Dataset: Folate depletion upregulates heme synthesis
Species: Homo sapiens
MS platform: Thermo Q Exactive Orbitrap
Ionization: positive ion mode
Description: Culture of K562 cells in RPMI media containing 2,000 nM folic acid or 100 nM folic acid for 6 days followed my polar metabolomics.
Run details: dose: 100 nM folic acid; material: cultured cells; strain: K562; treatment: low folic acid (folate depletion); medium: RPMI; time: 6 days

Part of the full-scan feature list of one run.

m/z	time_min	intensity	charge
338.806	19.63	3.5e5	-
200.894	19.63	3.2e5	-
404.778	19.63	1.8e5	-
284.838	19.63	1.4e5	-
460.745	19.63	1.1e5	-
542.691	19.63	1.1e5	-
340.804	19.63	9.4e4	-
420.752	19.67	2.2e5	-
343.646	19.67	2.1e5	-
382.796	19.67	1.1e5	-
476.719	19.67	9.3e4	-
162.900	19.71	1.2e6	-
218.866	19.71	1.7e5	-
119.086	19.71	1.2e5	-
558.665	19.71	1.1e5	-
298.814	19.74	1.5e6	-
216.868	19.74	8.2e5	-
354.780	19.74	4.9e5	-
300.812	19.74	4.0e5	-
398.770	19.74	2.1e5	-
260.858	19.74	1.4e5	-
176.883	19.74	1.1e5	-
536.684	19.74	1.1e5	-
161.905	19.74	1.1e5	-
560.727	19.74	1.1e5	-
96.928	19.78	9.5e5	-
343.145	19.78	6.6e5	-
276.832	19.78	5.0e5	-
234.840	19.78	3.3e5	-
376.788	19.78	3.2e5	-
436.726	19.78	2.3e5	-
138.920	19.78	2.0e5	-
356.778	19.78	1.9e5	-
723.239	19.78	1.6e5	-
278.830	19.78	1.5e5	-
498.727	19.78	1.4e5	-
438.724	19.78	1.0e5	-
250.844	19.78	1.0e5	-
492.693	19.78	9.9e4	-
232.842	19.82	1.1e6	-
370.754	19.82	6.1e5	-
132.905	19.82	5.3e5	-
414.744	19.82	3.9e5	-
180.872	19.82	3.8e5	-
372.752	19.82	2.8e5	-
452.700	19.82	2.4e5	-
514.701	19.82	1.8e5	-
576.701	19.82	1.7e5	-
176.884	19.82	1.6e5	-
416.742	19.82	1.5e5	-
476.745	19.82	1.5e5	-
614.655	19.82	1.4e5	-
454.698	19.82	1.2e5	-
378.786	19.82	1.2e5	-
318.784	19.82	9.8e4	-
332.162	19.85	5.6e5	1
176.868	19.85	1.9e5	-
552.657	19.85	1.0e5	-
254.865	19.85	9.7e4	-
574.638	19.85	9.6e4	-
243.981	19.89	4.3e5	-
277.095	19.89	1.7e5	-
198.923	19.89	1.6e5	-
172.920	19.89	1.6e5	-
176.869	19.89	1.5e5	-
194.877	19.89	1.4e5	-
232.041	19.89	1.1e5	-
234.865	19.89	1.1e5	-
404.778	20.15	9.3e4	-
144.928	20.25	1.0e6	-
266.866	20.25	2.3e5	-
322.832	20.25	1.9e5	-
306.858	20.25	1.7e5	-
388.804	20.25	1.0e5	-
372.830	20.25	1.0e5	-
128.954	20.44	6.1e5	-
143.040	20.44	3.8e5	-
250.892	20.47	1.9e5	-
290.885	20.47	1.3e5	-
143.040	20.62	4.5e5	-
119.086	20.62	1.2e5	-
147.077	20.62	1.1e5	-
128.954	20.91	9.2e5	-
